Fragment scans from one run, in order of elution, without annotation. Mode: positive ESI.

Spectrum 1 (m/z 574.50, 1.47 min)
191.0408, 881; 196.8671, 392; 198.8626, 383; 206.8947, 538; 216.9237, 999; 218.9212, 377; 226.9521, 384; 254.8249, 568; 256.8216, 828; 258.8199, 455

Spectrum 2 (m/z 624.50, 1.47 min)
191.0415, 926; 196.8651, 400; 203.0536, 571; 206.8950, 450; 216.9239, 973; 226.9534, 410; 254.8250, 824; 256.8217, 999; 258.8188, 549; 430.6982, 459

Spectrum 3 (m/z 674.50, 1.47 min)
191.0420, 921; 203.0533, 645; 216.9241, 999; 218.9211, 350; 226.9519, 494; 254.8255, 519; 256.8231, 756; 258.8189, 395; 488.6572, 408; 490.6526, 467

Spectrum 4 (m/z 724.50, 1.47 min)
191.0418, 729; 203.0537, 999; 216.9243, 853; 219.0286, 322; 226.9528, 401; 254.8255, 307; 256.8228, 339; 392.7975, 342; 548.6104, 300; 712.6779, 310

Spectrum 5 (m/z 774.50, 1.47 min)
191.0411, 506; 203.0536, 999; 216.9233, 475; 430.6988, 381; 490.6533, 378; 548.6129, 395; 606.5702, 440; 664.5333, 470; 666.5240, 464; 724.4833, 387

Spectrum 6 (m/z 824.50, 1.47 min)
191.0421, 449; 203.0540, 999; 216.9242, 450; 780.4531, 403; 782.4533, 506; 784.4474, 409; 802.5049, 420; 808.5058, 493; 812.5333, 350; 818.5656, 348

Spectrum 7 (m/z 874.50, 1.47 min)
191.0420, 813; 203.0541, 720; 216.9236, 700; 780.4482, 801; 782.4437, 999; 784.4347, 704; 796.4389, 583; 800.5051, 537; 802.5012, 562; 810.5174, 607

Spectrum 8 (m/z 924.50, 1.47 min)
203.0525, 999; 780.4347, 770; 782.4417, 938; 784.4360, 796; 786.4393, 720; 790.4672, 713; 794.4574, 747; 796.4304, 754; 802.4973, 841; 910.5930, 780

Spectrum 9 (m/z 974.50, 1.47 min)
203.0533, 948; 780.4498, 759; 782.4467, 999; 784.4393, 759; 790.4612, 531; 792.4666, 474; 794.4504, 542; 796.4395, 608; 798.4205, 680; 954.5350, 545

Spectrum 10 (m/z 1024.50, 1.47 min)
191.0402, 480; 203.0541, 570; 780.4473, 874; 782.4443, 999; 784.4403, 739; 786.4349, 561; 798.4199, 668; 1006.4560, 521; 1012.4897, 551; 1014.4827, 555

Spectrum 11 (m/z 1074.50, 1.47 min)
203.0525, 881; 780.4429, 999; 782.4396, 856; 784.4354, 732; 800.4671, 948; 1052.3927, 719; 1062.4261, 647; 1064.4227, 919; 1066.4095, 879; 1070.4252, 695

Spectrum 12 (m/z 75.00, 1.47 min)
58.0654, 279; 58.8808, 46; 59.0603, 999; 60.0641, 110; 61.0397, 338

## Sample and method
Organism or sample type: Homo sapiens
Mass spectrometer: TripleTOF 5600+
Method: SWATH positive mode
Material: serum
Clinical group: NASH with hepatocellular carcinoma
Data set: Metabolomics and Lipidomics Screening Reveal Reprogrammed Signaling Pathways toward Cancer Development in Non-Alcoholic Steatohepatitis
